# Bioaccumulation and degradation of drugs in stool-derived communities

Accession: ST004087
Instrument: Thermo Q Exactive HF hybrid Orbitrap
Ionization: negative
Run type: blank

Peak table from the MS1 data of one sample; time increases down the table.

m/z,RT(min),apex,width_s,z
386.841,2.63,8.3e4,4,-
147.926,2.63,7.8e4,22,-
148.918,2.63,7.7e4,5,-
191.932,2.63,5.1e4,2,-
207.931,2.63,4.0e4,13,-
275.906,2.63,3.3e4,3,-
163.014,2.63,2.3e4,9,-
130.957,2.64,2.6e4,19,-
186.077,2.64,2.4e4,3,-
144.977,2.64,2.1e4,2,-
91.005,2.64,5.8e4,8,-
162.930,2.64,4.5e4,19,-
290.854,2.64,3.3e4,4,-
137.891,2.64,2.9e4,4,-
109.040,2.64,2.4e4,6,-
215.877,2.65,8.3e4,12,-
202.929,2.65,5.0e4,10,-
86.024,2.65,2.3e4,15,-
101.980,2.66,1.2e5,11,-
374.965,2.66,5.4e4,3,-
92.995,2.66,4.8e4,3,-
195.000,2.66,3.2e4,2,-
271.021,2.66,2.9e4,4,-
205.029,2.66,2.8e4,4,-
173.002,2.66,2.3e4,8,-
353.038,2.66,2.2e5,2,-
233.930,2.66,2.1e5,2,-
179.056,2.66,1.8e5,4,-
190.984,2.66,1.8e5,2,-
188.941,2.66,1.8e5,2,-
372.964,2.66,1.8e5,3,-
269.970,2.66,1.6e5,2,-
140.985,2.66,1.5e5,4,-
147.029,2.66,1.5e5,2,-
421.026,2.66,1.2e5,2,-
287.046,2.66,1.2e5,2,-
186.933,2.66,1.2e5,2,-
440.952,2.66,1.1e5,2,-
202.997,2.66,8.9e4,4,-
286.951,2.66,8.9e4,3,-
234.994,2.66,8.7e4,2,-
355.034,2.66,8.5e4,2,-
185.947,2.66,8.2e4,2,-
135.970,2.66,8.2e4,18,-
241.010,2.66,7.7e4,6,-
157.931,2.66,7.7e4,3,-
283.051,2.66,7.4e4,2,-
133.013,2.66,7.1e4,2,-
248.922,2.66,7.1e4,3,-
285.964,2.66,6.8e4,2,-
127.000,2.66,6.5e4,6,-
185.006,2.66,5.9e4,2,-
189.940,2.66,5.8e4,2,-
217.013,2.66,5.8e4,2,-
146.994,2.66,5.6e4,2,-
142.943,2.66,4.9e4,2,-
223.020,2.66,4.9e4,5,-
287.032,2.66,4.7e4,4,-
175.980,2.66,4.6e4,3,-
208.934,2.66,4.5e4,3,-
337.030,2.66,4.4e4,3,-
255.026,2.66,4.2e4,5,-
382.920,2.66,3.8e4,2,-
345.980,2.66,3.7e4,2,-
142.995,2.66,3.7e4,4,-
188.998,2.66,3.4e4,4,-
152.996,2.66,3.3e4,7,-
333.018,2.66,3.2e4,8,-
235.908,2.66,3.0e4,11,-
237.871,2.66,3.0e4,9,-
192.023,2.66,3.0e4,2,-
319.039,2.66,3.0e4,6,-
228.957,2.66,2.9e4,2,-
496.968,2.66,2.8e4,2,-
315.028,2.66,2.8e4,4,-
467.944,2.66,2.8e4,2,-
203.936,2.66,2.7e4,4,-
156.975,2.66,2.7e4,11,-
423.021,2.66,2.7e4,2,-
234.158,2.66,2.6e4,7,-
321.018,2.66,2.6e4,28,-
239.015,2.66,2.6e4,7,-
341.005,2.66,2.5e4,5,-
319.002,2.66,2.5e4,4,-
253.010,2.66,2.5e4,8,-
205.009,2.66,2.4e4,6,-
283.021,2.66,2.4e4,7,-
299.016,2.66,2.4e4,6,-
173.081,2.66,2.3e4,5,-
103.919,2.66,2.2e4,8,-
91.058,2.67,1.2e5,2,-
226.960,2.67,1.1e5,2,-
489.014,2.67,9.1e4,2,-
351.038,2.67,8.3e4,2,-
192.999,2.67,6.8e4,3,-
159.046,2.67,6.3e4,2,-
135.029,2.67,5.7e4,2,-
331.970,2.67,5.3e4,2,-
128.996,2.67,4.8e4,4,-
254.926,2.67,4.7e4,10,-
